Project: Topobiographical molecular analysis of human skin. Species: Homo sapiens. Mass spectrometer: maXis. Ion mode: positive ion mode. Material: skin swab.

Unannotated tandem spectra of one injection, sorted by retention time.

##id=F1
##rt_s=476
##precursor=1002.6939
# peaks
311.293 ... 100.00
1002.693 ... 68.65
312.300 ... 24.22
227.200 ... 15.38
281.054 ... 8.83
1000.683 ... 8.83
262.077 ... 7.98
300.060 ... 7.98
313.185 ... 7.69
99.047 ... 7.41

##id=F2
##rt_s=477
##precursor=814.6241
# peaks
814.620 ... 100.00
211.137 ... 10.24
133.087 ... 9.45
228.201 ... 9.45
308.220 ... 9.45
797.654 ... 9.45
285.011 ... 8.66
295.286 ... 8.66
810.429 ... 8.66
445.128 ... 8.27

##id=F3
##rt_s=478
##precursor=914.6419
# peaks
311.294 ... 100.00
914.639 ... 60.74
312.301 ... 17.44
301.927 ... 12.54
133.087 ... 10.63
897.604 ... 9.54
312.261 ... 7.35
313.302 ... 7.09
737.703 ... 7.09
267.984 ... 6.54

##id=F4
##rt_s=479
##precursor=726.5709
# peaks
726.572 ... 100.00
709.549 ... 24.78
710.558 ... 11.82
234.238 ... 10.09
280.155 ... 8.07
199.172 ... 7.50
287.245 ... 7.20
143.070 ... 6.92
131.064 ... 6.34
209.116 ... 6.34

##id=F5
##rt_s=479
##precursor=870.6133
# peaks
311.294 ... 100.00
870.613 ... 93.60
312.301 ... 23.40
127.076 ... 11.70
227.200 ... 11.70
133.086 ... 10.64
853.586 ... 10.64
151.106 ... 8.51
253.187 ... 8.15
462.844 ... 7.80

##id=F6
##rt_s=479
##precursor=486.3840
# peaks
486.384 ... 100.00
405.358 ... 27.74
406.361 ... 13.87
195.122 ... 12.86
407.364 ... 6.12
159.118 ... 4.49
218.956 ... 4.49
324.775 ... 4.49
371.276 ... 4.28
448.309 ... 4.28

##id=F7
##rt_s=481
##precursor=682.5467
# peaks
682.546 ... 100.00
665.521 ... 27.22
133.086 ... 12.98
666.517 ... 10.76
597.412 ... 8.86
177.118 ... 8.54
680.505 ... 8.54
538.562 ... 7.91
591.387 ... 7.91
257.150 ... 7.28

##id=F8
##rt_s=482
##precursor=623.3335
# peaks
623.335 ... 100.00
135.044 ... 19.41
227.201 ... 11.35
212.911 ... 10.25
244.195 ... 9.89
246.920 ... 8.79
266.862 ... 8.79
331.206 ... 8.79
367.260 ... 8.79
339.317 ... 8.42

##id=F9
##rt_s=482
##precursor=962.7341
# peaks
962.736 ... 100.00
227.199 ... 25.46
231.194 ... 14.32
311.291 ... 13.68
173.152 ... 9.05
117.091 ... 8.42
133.084 ... 8.21
958.681 ... 8.00
364.989 ... 7.58
289.235 ... 7.16

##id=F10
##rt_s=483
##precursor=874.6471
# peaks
874.644 ... 100.00
311.295 ... 88.18
312.297 ... 16.30
227.202 ... 12.14
868.574 ... 11.50
397.328 ... 11.18
313.302 ... 8.62
289.229 ... 7.67
199.172 ... 7.35
326.289 ... 7.03

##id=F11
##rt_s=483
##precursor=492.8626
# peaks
492.860 ... 100.00
481.868 ... 97.31
484.349 ... 85.60
173.154 ... 61.57
482.371 ... 49.24
484.851 ... 43.55
490.383 ... 38.75
214.153 ... 30.93
115.112 ... 27.03
482.873 ... 24.93

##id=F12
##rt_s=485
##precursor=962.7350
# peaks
962.736 ... 100.00
173.154 ... 8.00
231.196 ... 4.32
227.198 ... 3.15
347.278 ... 3.15
115.110 ... 2.76
945.708 ... 2.28
117.092 ... 2.21
289.240 ... 1.82
232.202 ... 1.45

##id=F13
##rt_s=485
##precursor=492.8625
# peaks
492.861 ... 100.00
173.155 ... 85.25
484.348 ... 75.29
482.376 ... 66.41
481.872 ... 62.74
484.849 ... 54.25
243.176 ... 42.07
214.158 ... 38.01
231.194 ... 34.33
482.871 ... 31.37

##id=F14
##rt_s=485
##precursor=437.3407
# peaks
437.339 ... 100.00
391.350 ... 12.92
389.284 ... 12.50
419.380 ... 11.66
133.102 ... 11.25
435.318 ... 10.83
131.085 ... 9.58
175.148 ... 9.58
212.120 ... 9.58
263.176 ... 9.58

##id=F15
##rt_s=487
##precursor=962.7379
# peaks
962.735 ... 100.00
231.193 ... 6.47
115.111 ... 5.69
173.154 ... 4.56
249.210 ... 2.28
405.321 ... 2.17
289.238 ... 2.02
945.708 ... 1.66
946.699 ... 1.66
347.279 ... 1.61

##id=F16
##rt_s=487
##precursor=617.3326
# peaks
617.327 ... 100.00
142.938 ... 14.25
239.106 ... 8.61
461.753 ... 8.01
497.375 ... 8.01
109.102 ... 7.71
142.082 ... 7.42
615.389 ... 7.42
292.219 ... 6.53
99.080 ... 6.23

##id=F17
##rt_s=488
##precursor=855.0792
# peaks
227.201 ... 100.00
855.078 ... 45.85
228.200 ... 16.35
229.204 ... 7.64
846.051 ... 6.79
771.989 ... 6.37
635.778 ... 6.16
95.049 ... 5.73
368.442 ... 5.73
375.199 ... 5.73

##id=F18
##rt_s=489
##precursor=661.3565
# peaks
661.357 ... 100.00
541.402 ... 23.00
659.480 ... 16.33
361.271 ... 9.33
542.409 ... 9.33
193.044 ... 9.00
537.377 ... 9.00
209.079 ... 8.33
265.166 ... 8.00
592.926 ... 7.67

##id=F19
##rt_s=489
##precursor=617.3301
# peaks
617.331 ... 100.00
497.380 ... 19.65
243.120 ... 16.85
513.374 ... 11.93
498.388 ... 10.88
232.892 ... 9.12
244.167 ... 9.12
350.925 ... 8.77
538.475 ... 8.77
133.084 ... 8.42

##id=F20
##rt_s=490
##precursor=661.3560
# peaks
661.356 ... 100.00
541.407 ... 16.46
659.473 ... 11.46
542.414 ... 5.90
133.086 ... 4.65
651.469 ... 4.54
543.415 ... 4.09
651.960 ... 4.09
243.164 ... 3.74
317.245 ... 3.63

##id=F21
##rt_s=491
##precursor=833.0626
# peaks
227.201 ... 100.00
833.064 ... 33.50
133.086 ... 16.63
228.205 ... 15.93
255.235 ... 9.47
177.113 ... 8.54
165.164 ... 8.31
736.506 ... 8.08
199.170 ... 6.93
594.320 ... 6.70

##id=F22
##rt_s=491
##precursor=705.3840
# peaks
705.384 ... 100.00
585.434 ... 18.16
605.455 ... 7.67
586.435 ... 6.19
227.197 ... 4.85
239.085 ... 4.57
290.224 ... 4.04
366.141 ... 3.77
585.758 ... 3.63
497.380 ... 3.50

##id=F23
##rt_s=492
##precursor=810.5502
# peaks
227.201 ... 100.00
810.549 ... 53.76
228.202 ... 21.22
137.059 ... 7.56
221.138 ... 7.35
133.087 ... 6.93
243.124 ... 6.51
806.551 ... 6.51
761.342 ... 6.09
803.555 ... 5.88

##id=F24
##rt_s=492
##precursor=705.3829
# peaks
705.383 ... 100.00
585.435 ... 18.51
586.438 ... 11.85
239.085 ... 6.65
405.292 ... 3.35
195.066 ... 3.08
142.939 ... 2.87
605.447 ... 2.76
587.436 ... 2.54
497.376 ... 2.17

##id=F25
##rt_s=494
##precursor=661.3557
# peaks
661.357 ... 100.00
541.405 ... 15.89
542.408 ... 10.19
557.404 ... 7.61
141.115 ... 5.30
239.083 ... 5.30
284.116 ... 5.03
659.479 ... 4.08
381.297 ... 3.94
581.465 ... 3.94

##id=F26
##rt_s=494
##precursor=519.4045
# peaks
510.893 ... 100.00
519.404 ... 94.63
511.392 ... 91.80
513.369 ... 64.65
173.154 ... 54.59
115.113 ... 39.43
511.897 ... 35.96
298.740 ... 29.98
513.873 ... 27.44
231.196 ... 26.49

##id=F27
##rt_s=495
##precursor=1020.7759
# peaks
1020.775 ... 100.00
173.154 ... 8.92
231.200 ... 8.52
115.111 ... 5.06
117.092 ... 5.06
1007.554 ... 4.26
347.294 ... 3.33
223.026 ... 2.93
98.074 ... 2.80
589.788 ... 2.80

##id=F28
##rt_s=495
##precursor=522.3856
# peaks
522.382 ... 100.00
511.393 ... 84.49
510.892 ... 82.78
519.904 ... 80.06
513.373 ... 69.94
513.873 ... 60.13
519.410 ... 58.82
173.153 ... 44.26
520.415 ... 35.83
233.172 ... 24.66

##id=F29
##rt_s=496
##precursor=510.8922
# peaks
510.893 ... 100.00
173.152 ... 45.53
233.174 ... 33.13
231.196 ... 28.98
269.718 ... 26.76
115.112 ... 23.89
175.135 ... 23.89
508.397 ... 21.34
509.390 ... 19.10
241.206 ... 17.83

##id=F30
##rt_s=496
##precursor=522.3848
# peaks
522.383 ... 100.00
510.891 ... 96.28
511.395 ... 76.55
513.370 ... 69.32
519.906 ... 68.21
173.154 ... 54.59
519.405 ... 44.53
115.112 ... 39.46
513.871 ... 36.18
511.899 ... 34.21

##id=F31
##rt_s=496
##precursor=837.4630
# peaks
837.462 ... 100.00
717.518 ... 27.88
705.389 ... 11.00
718.515 ... 11.00
737.518 ... 10.49
736.525 ... 8.95
735.523 ... 7.67
834.605 ... 6.90
365.145 ... 6.40
807.048 ... 6.14

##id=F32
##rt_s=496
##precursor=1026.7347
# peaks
1026.735 ... 100.00
1022.781 ... 21.22
1023.780 ... 9.35
1021.773 ... 7.55
115.109 ... 5.15
174.157 ... 5.04
1023.904 ... 3.59
1006.748 ... 3.12
1024.877 ... 3.12
1024.382 ... 3.00

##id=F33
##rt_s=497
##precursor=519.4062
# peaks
510.891 ... 100.00
519.405 ... 96.24
511.393 ... 61.96
173.154 ... 55.42
513.369 ... 39.23
511.894 ... 26.39
513.868 ... 20.41
115.112 ... 17.07
269.719 ... 15.23
298.739 ... 13.56

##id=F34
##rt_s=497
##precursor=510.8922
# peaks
510.897 ... 100.00
173.154 ... 89.01
115.112 ... 40.75
270.218 ... 35.74
233.174 ... 31.98
347.277 ... 30.40
269.720 ... 27.91
298.738 ... 26.34
117.091 ... 22.25
291.220 ... 18.81

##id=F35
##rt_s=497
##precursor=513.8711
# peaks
173.153 ... 100.00
115.112 ... 66.94
511.394 ... 48.54
233.175 ... 47.29
289.239 ... 41.85
510.890 ... 36.40
270.224 ... 28.03
269.716 ... 27.61
214.154 ... 25.51
243.176 ... 24.27

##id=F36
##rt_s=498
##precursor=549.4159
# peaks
549.417 ... 100.00
541.406 ... 31.67
540.900 ... 14.32
543.378 ... 13.82
125.094 ... 11.56
543.887 ... 10.30
133.082 ... 9.30
134.089 ... 9.30
547.411 ... 9.30
511.388 ... 9.05

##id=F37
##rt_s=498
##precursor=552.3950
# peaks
550.420 ... 100.00
549.419 ... 92.78
552.392 ... 90.36
549.916 ... 88.76
541.406 ... 74.22
543.381 ... 71.80
541.899 ... 64.53
540.904 ... 37.11
549.380 ... 30.64
550.057 ... 29.84

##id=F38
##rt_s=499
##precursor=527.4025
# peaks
527.402 ... 100.00
524.863 ... 66.89
524.360 ... 63.43
525.365 ... 33.76
518.887 ... 32.81
519.384 ... 28.08
521.372 ... 24.93
525.868 ... 18.93
519.899 ... 16.41
524.429 ... 12.62

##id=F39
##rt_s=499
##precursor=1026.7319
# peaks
1026.729 ... 100.00
1022.791 ... 11.00
1023.790 ... 8.94
1024.795 ... 5.50
115.118 ... 3.71
891.720 ... 3.03
91.056 ... 2.89
221.127 ... 2.89
781.931 ... 2.89
1022.665 ... 2.89

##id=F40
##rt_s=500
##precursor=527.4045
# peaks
527.402 ... 100.00
524.359 ... 41.41
518.889 ... 35.86
524.860 ... 27.42
519.395 ... 22.74
525.358 ... 19.24
521.360 ... 16.61
493.396 ... 14.87
524.257 ... 13.12
521.869 ... 12.24

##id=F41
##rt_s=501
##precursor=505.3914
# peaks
496.878 ... 100.00
505.387 ... 94.88
497.382 ... 53.32
499.353 ... 33.33
497.879 ... 30.19
499.848 ... 18.04
498.371 ... 15.30
500.362 ... 14.90
502.340 ... 14.51
497.504 ... 12.16

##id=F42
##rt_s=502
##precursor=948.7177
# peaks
948.719 ... 100.00
946.659 ... 10.30
155.106 ... 8.83
944.530 ... 8.45
231.199 ... 8.09
414.050 ... 7.72
489.272 ... 7.72
916.649 ... 7.35
631.419 ... 6.98
945.668 ... 5.88

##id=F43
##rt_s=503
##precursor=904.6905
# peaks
904.690 ... 100.00
887.667 ... 11.78
888.667 ... 9.16
884.461 ... 6.81
109.027 ... 6.28
121.063 ... 6.02
238.162 ... 5.76
184.886 ... 5.50
207.146 ... 5.50
327.763 ... 5.50

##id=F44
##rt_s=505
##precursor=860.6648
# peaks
860.665 ... 100.00
843.640 ... 11.33
857.569 ... 10.77
198.975 ... 9.35
844.637 ... 8.50
845.653 ... 7.37
344.227 ... 6.80
819.277 ... 6.80
420.829 ... 6.52
177.111 ... 6.23

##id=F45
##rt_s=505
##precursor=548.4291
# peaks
548.426 ... 100.00
539.911 ... 68.31
117.092 ... 34.16
540.415 ... 25.36
542.393 ... 23.91
173.154 ... 21.96
241.197 ... 17.08
231.196 ... 15.61
386.304 ... 15.61
542.893 ... 13.66

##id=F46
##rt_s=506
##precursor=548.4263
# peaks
548.427 ... 100.00
539.913 ... 77.93
540.415 ... 28.69
542.392 ... 26.10
173.154 ... 17.04
540.916 ... 15.65
115.111 ... 14.61
542.892 ... 13.05
231.195 ... 11.83
117.091 ... 10.61

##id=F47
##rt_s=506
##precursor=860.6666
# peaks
860.668 ... 100.00
843.635 ... 11.11
844.625 ... 9.43
858.650 ... 8.42
167.068 ... 8.08
329.147 ... 7.75
598.428 ... 7.75
355.068 ... 7.41
845.660 ... 7.41
331.224 ... 7.07

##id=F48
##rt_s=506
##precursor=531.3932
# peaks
141.113 ... 100.00
173.153 ... 19.41
117.090 ... 18.09
115.112 ... 14.48
142.119 ... 10.53
233.174 ... 10.53
531.397 ... 10.20
291.217 ... 9.54
231.192 ... 8.88
137.107 ... 7.89

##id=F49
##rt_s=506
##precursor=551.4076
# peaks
551.406 ... 100.00
548.927 ... 94.46
548.424 ... 82.58
540.414 ... 57.78
539.913 ... 51.87
173.154 ... 46.69
542.894 ... 34.45
542.391 ... 32.97
543.388 ... 30.74
541.420 ... 24.08

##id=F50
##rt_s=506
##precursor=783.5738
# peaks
393.296 ... 100.00
413.266 ... 39.70
394.302 ... 34.57
414.266 ... 21.03
395.310 ... 5.88
281.168 ... 4.26
519.236 ... 3.97
117.089 ... 3.38
135.110 ... 3.38
415.271 ... 3.23

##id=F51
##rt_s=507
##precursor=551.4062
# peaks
551.404 ... 100.00
548.927 ... 44.67
540.418 ... 43.88
548.426 ... 42.67
539.912 ... 38.43
542.390 ... 33.62
173.152 ... 31.36
542.892 ... 30.99
540.916 ... 29.52
549.429 ... 29.25

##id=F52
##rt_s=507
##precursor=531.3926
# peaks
141.113 ... 100.00
175.134 ... 16.17
233.172 ... 14.20
115.112 ... 13.53
173.153 ... 12.21
531.387 ... 11.22
407.304 ... 9.90
112.087 ... 8.91
157.121 ... 8.58
282.286 ... 8.25

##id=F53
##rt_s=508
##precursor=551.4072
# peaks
551.406 ... 100.00
548.928 ... 73.69
548.426 ... 60.88
539.913 ... 47.04
540.413 ... 42.62
173.154 ... 41.43
542.389 ... 29.98
549.429 ... 24.78
231.195 ... 18.05
542.893 ... 17.19

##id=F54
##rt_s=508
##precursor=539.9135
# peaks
539.912 ... 100.00
173.153 ... 98.68
231.196 ... 35.08
269.719 ... 32.13
115.111 ... 28.86
117.091 ... 28.52
233.176 ... 25.24
175.132 ... 24.91
159.141 ... 24.58
289.237 ... 24.58

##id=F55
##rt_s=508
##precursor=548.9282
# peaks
539.912 ... 100.00
548.929 ... 70.46
540.415 ... 53.46
173.153 ... 40.83
542.389 ... 25.41
269.720 ... 21.95
542.892 ... 21.44
117.091 ... 15.71
115.112 ... 15.27
540.914 ... 14.90

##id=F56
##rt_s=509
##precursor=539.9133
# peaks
173.154 ... 100.00
539.915 ... 81.20
269.719 ... 50.10
231.194 ... 49.90
115.111 ... 37.57
272.196 ... 33.47
298.739 ... 31.10
243.176 ... 26.22
214.153 ... 25.63
117.090 ... 25.05

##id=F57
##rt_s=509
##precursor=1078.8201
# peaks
1078.819 ... 100.00
173.155 ... 7.34
115.112 ... 3.64
175.130 ... 2.94
117.090 ... 2.31
227.204 ... 2.31
289.236 ... 2.17
307.264 ... 1.68
414.131 ... 1.61
1061.812 ... 1.61

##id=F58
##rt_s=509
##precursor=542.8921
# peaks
173.153 ... 100.00
115.112 ... 50.63
540.413 ... 49.88
272.198 ... 36.28
539.910 ... 36.01
231.194 ... 33.25
540.912 ... 28.71
117.090 ... 23.17
233.175 ... 21.41
251.185 ... 21.15

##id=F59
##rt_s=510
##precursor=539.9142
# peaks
173.153 ... 100.00
539.914 ... 89.79
115.112 ... 50.49
269.719 ... 36.11
231.195 ... 33.40
174.157 ... 26.05
233.175 ... 25.88
298.740 ... 22.52
175.133 ... 21.73
117.091 ... 20.45

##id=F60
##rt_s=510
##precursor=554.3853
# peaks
551.406 ... 100.00
550.904 ... 83.52
551.909 ... 79.75
554.382 ... 60.47
542.894 ... 33.76
543.388 ... 26.07
552.410 ... 16.17
542.392 ... 15.55
272.197 ... 13.98
214.156 ... 12.40
